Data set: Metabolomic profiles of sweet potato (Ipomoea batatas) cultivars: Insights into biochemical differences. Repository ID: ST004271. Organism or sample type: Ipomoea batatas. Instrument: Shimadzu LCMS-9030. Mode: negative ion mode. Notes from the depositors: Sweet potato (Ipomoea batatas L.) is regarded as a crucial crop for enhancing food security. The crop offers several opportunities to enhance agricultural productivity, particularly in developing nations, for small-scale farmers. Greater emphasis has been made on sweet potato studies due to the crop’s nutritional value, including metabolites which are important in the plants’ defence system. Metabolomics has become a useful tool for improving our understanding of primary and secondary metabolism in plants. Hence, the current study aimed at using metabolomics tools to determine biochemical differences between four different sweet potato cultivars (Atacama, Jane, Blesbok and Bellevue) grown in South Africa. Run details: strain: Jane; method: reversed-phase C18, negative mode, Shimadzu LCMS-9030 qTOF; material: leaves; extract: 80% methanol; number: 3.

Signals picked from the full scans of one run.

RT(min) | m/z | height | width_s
8.16 | 421.7296 | 1.8e3 | 2
8.16 | 421.4759 | 1.5e3 | 2
8.17 | 659.2581 | 3.3e3 | 13
8.17 | 613.2446 | 1.8e3 | 7
8.17 | 421.4589 | 1.5e3 | 2
8.17 | 681.2346 | 1.2e3 | 7
8.17 | 421.5983 | 1.2e3 | 2
8.18 | 479.1958 | 1.8e3 | 14
8.18 | 447.4842 | 1.1e3 | 3
8.18 | 422.3597 | 2.6e3 | 2
8.18 | 447.7369 | 1.3e3 | 3
8.18 | 421.4983 | 1.2e3 | 2
8.18 | 448.7681 | 1.1e3 | 2
8.19 | 447.5763 | 1.4e3 | 2
8.19 | 448.3610 | 1.4e3 | 1
8.20 | 447.4549 | 1.4e3 | 4
8.20 | 447.6228 | 1.3e3 | 1
8.20 | 421.7590 | 1.3e3 | 4
8.21 | 421.4806 | 1.1e3 | 2
8.21 | 448.3791 | 2.6e3 | 2
8.21 | 421.4536 | 1.7e3 | 2
8.21 | 421.9447 | 1.2e3 | 1
8.22 | 421.3337 | 1.3e3 | 3
8.22 | 421.7291 | 1.0e3 | 2
8.23 | 447.7798 | 1.1e3 | 3
8.24 | 421.3591 | 3.3e3 | 8
8.24 | 423.3766 | 3.0e3 | 21
8.24 | 423.5438 | 1.4e3 | 1
8.24 | 893.4946 | 1.7e3 | 7
8.24 | 279.1646 | 1.6e3 | 2
8.25 | 423.9383 | 1.2e3 | 3
8.25 | 845.4972 | 1.9e3 | 6
8.25 | 447.3615 | 1.3e3 | 3
8.25 | 448.3897 | 1.2e3 | 2
8.25 | 423.4797 | 2.2e3 | 2
8.26 | 424.3819 | 3.6e3 | 3
8.26 | 867.4786 | 2.3e3 | 6
8.26 | 423.7212 | 1.8e3 | 2
8.26 | 424.3520 | 1.8e3 | 2
8.26 | 448.3651 | 1.2e3 | 2
8.26 | 549.1927 | 1.1e3 | 8
8.26 | 423.7412 | 1.5e3 | 2
8.26 | 423.7744 | 1.2e3 | 1
8.27 | 424.0310 | 1.3e3 | 3
8.27 | 423.6871 | 1.9e3 | 3
8.28 | 423.6006 | 2.0e3 | 4
8.28 | 871.5105 | 1.7e3 | 7
8.28 | 424.3989 | 1.7e3 | 4
8.28 | 424.3630 | 1.7e3 | 1
8.28 | 424.7245 | 1.3e3 | 6
8.29 | 847.5128 | 2.5e3 | 7
8.29 | 521.2296 | 2.3e3 | 11
8.29 | 423.8121 | 1.8e3 | 2
8.29 | 423.4574 | 1.5e3 | 2
8.29 | 424.4785 | 1.4e3 | 7
8.29 | 447.3772 | 3.5e3 | 1
8.29 | 559.2278 | 3.3e3 | 18
8.29 | 481.2117 | 2.2e3 | 16
8.29 | 563.1704 | 1.4e3 | 13
8.29 | 424.6512 | 1.1e3 | 7
8.29 | 255.2331 | 3.0e3 | 10
8.29 | 525.1796 | 1.4e3 | 10
8.30 | 423.6973 | 2.6e3 | 2
8.30 | 421.3402 | 2.0e3 | 3
8.30 | 255.1506 | 1.8e3 | 3
8.30 | 577.1868 | 1.7e3 | 12
8.30 | 424.5541 | 1.3e3 | 9
8.30 | 524.1805 | 2.2e3 | 10
8.30 | 423.8174 | 1.6e3 | 1
8.30 | 424.0131 | 1.3e3 | 1
8.30 | 423.7754 | 1.2e3 | 4
8.30 | 447.3610 | 1.1e3 | 2
8.30 | 424.6774 | 1.1e3 | 8
8.31 | 423.7283 | 1.6e3 | 3
8.31 | 627.2155 | 1.3e3 | 18
8.31 | 423.8690 | 1.2e3 | 1
8.31 | 424.6992 | 1.1e3 | 8
8.32 | 426.2605 | 1.8e3 | 8
8.32 | 423.7451 | 1.7e3 | 2
8.32 | 473.2684 | 3.9e3 | 9
8.32 | 543.2116 | 1.6e3 | 17
8.32 | 423.9581 | 1.1e3 | 4
8.32 | 423.5017 | 1.7e3 | 1
8.33 | 424.5816 | 1.6e3 | 7
8.33 | 423.4758 | 1.5e3 | 1
8.33 | 424.0329 | 1.4e3 | 2
8.33 | 423.5542 | 1.4e3 | 1
8.33 | 423.6078 | 1.3e3 | 5
8.33 | 564.1769 | 1.2e3 | 8
8.34 | 423.5352 | 1.1e3 | 9
8.34 | 424.3666 | 2.2e3 | 2
8.34 | 423.6932 | 1.5e3 | 1
8.34 | 474.2717 | 1.1e3 | 8
8.34 | 713.5144 | 1.1e3 | 17
8.35 | 423.8676 | 1.1e3 | 1
8.35 | 423.9149 | 1.7e3 | 1
8.35 | 423.5971 | 1.1e3 | 2
8.36 | 423.8523 | 1.5e3 | 3
8.36 | 493.2458 | 1.1e3 | 13
8.36 | 509.2894 | 2.1e3 | 7
